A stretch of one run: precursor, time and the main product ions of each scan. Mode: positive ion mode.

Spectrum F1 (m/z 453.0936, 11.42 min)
217.0163 : 27; 259.0654 : 100; 453.0965 : 31

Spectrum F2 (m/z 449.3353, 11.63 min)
59.0627 : 68; 195.0359 : 12; 196.0368 : 7; 239.0003 : 12; 306.9398 : 19
344.8987 : 13; 361.0323 : 7; 388.9412 : 29; 389.0132 : 9; 449.3407 : 100

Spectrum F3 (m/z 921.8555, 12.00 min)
59.0628 : 6; 685.4233 : 1; 861.5989 : 1; 861.8258 : 1; 921.8586 : 100

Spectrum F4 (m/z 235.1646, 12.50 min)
57.0722 : 11; 114.9525 : 14; 128.9684 : 11; 132.9627 : 12; 156.9998 : 18
179.1055 : 43; 193.0208 : 33; 204.9954 : 11; 217.0165 : 100; 218.1100 : 11

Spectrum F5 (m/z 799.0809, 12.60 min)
217.0174 : 50; 411.0458 : 100; 605.0739 : 34

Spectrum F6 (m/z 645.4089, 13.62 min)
59.0628 : 6; 348.8777 : 2; 450.9826 : 15; 540.9850 : 2; 584.9607 : 2
585.1777 : 2; 585.2952 : 2; 626.9979 : 15; 628.3636 : 2; 645.4089 : 100

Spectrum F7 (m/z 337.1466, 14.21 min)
59.0625 : 35; 128.9538 : 9; 143.1180 : 15; 201.0452 : 19; 216.9495 : 19
234.9627 : 6; 254.9796 : 7; 276.9573 : 6; 279.0933 : 100; 337.1458 : 40

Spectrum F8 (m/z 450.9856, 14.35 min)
274.9674 : 5; 284.9645 : 12; 286.9536 : 7; 326.9425 : 4; 346.8661 : 8
348.8801 : 11; 368.9498 : 10; 390.9306 : 4; 390.9794 : 8; 450.9858 : 100

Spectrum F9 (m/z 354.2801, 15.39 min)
59.0521 : 7; 103.0761 : 40; 104.9929 : 8; 175.1325 : 26; 186.9948 : 14
268.9982 : 12; 271.9723 : 10; 294.0081 : 11; 337.2229 : 14; 354.2843 : 100

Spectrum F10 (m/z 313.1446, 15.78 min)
62.9840 : 13; 91.0549 : 75; 105.0288 : 32; 144.9846 : 10; 149.0227 : 100
187.0321 : 12; 205.0857 : 23; 226.9867 : 48; 269.0348 : 39; 313.1458 : 29

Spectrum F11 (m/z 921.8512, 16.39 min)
59.0625 : 6; 757.8593 : 1; 861.5994 : 1; 861.8663 : 2; 861.9059 : 1
861.9927 : 2; 862.0320 : 1; 901.8292 : 1; 921.8559 : 100

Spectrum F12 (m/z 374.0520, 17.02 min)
120.9819 : 8; 122.9799 : 27; 150.9870 : 8; 228.9018 : 36; 230.8983 : 100
286.9602 : 8; 314.0022 : 19; 316.0014 : 68; 317.0079 : 48; 374.0525 : 48

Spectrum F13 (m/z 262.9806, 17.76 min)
82.9983 : 10; 101.0087 : 20; 104.9928 : 57; 116.9677 : 32; 143.0188 : 12
143.0547 : 20; 195.0354 : 61; 203.0764 : 13; 203.1119 : 17; 262.9812 : 100

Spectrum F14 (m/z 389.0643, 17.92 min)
116.9682 : 28; 134.9775 : 5; 195.0362 : 100; 371.0546 : 21; 389.0658 : 7

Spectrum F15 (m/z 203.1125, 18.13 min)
82.9987 : 69; 101.0086 : 100; 111.0034 : 8; 119.0191 : 20; 143.0191 : 26
143.0545 : 56; 161.0292 : 7; 161.0651 : 31; 161.9678 : 9; 203.1101 : 14

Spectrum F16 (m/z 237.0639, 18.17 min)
88.9377 : 6; 98.9758 : 24; 114.9524 : 5; 116.9680 : 100; 134.9783 : 9
158.9963 : 15; 159.0319 : 7; 195.0358 : 86

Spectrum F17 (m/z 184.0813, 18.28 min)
82.9986 : 100; 101.0085 : 90; 119.0198 : 9; 124.0243 : 50; 125.1069 : 9
142.0342 : 11; 143.0199 : 11; 143.0558 : 37; 161.0644 : 15; 184.0802 : 12

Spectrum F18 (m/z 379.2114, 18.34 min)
172.9430 : 12; 196.9428 : 8; 214.9536 : 100; 232.9641 : 16; 256.9646 : 25
257.0007 : 13; 258.9529 : 31; 275.0128 : 11; 276.9582 : 7; 319.0014 : 11

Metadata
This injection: run type: standard; method: positive ion mode; material: lipid standards
Data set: Metabolomics Workbench ST000667 - GNPS - Diabetic Microvascular Plasma/Tissue Comparison
Tags: Metabolomics Workbench, ST000667, MS analysis
Accession: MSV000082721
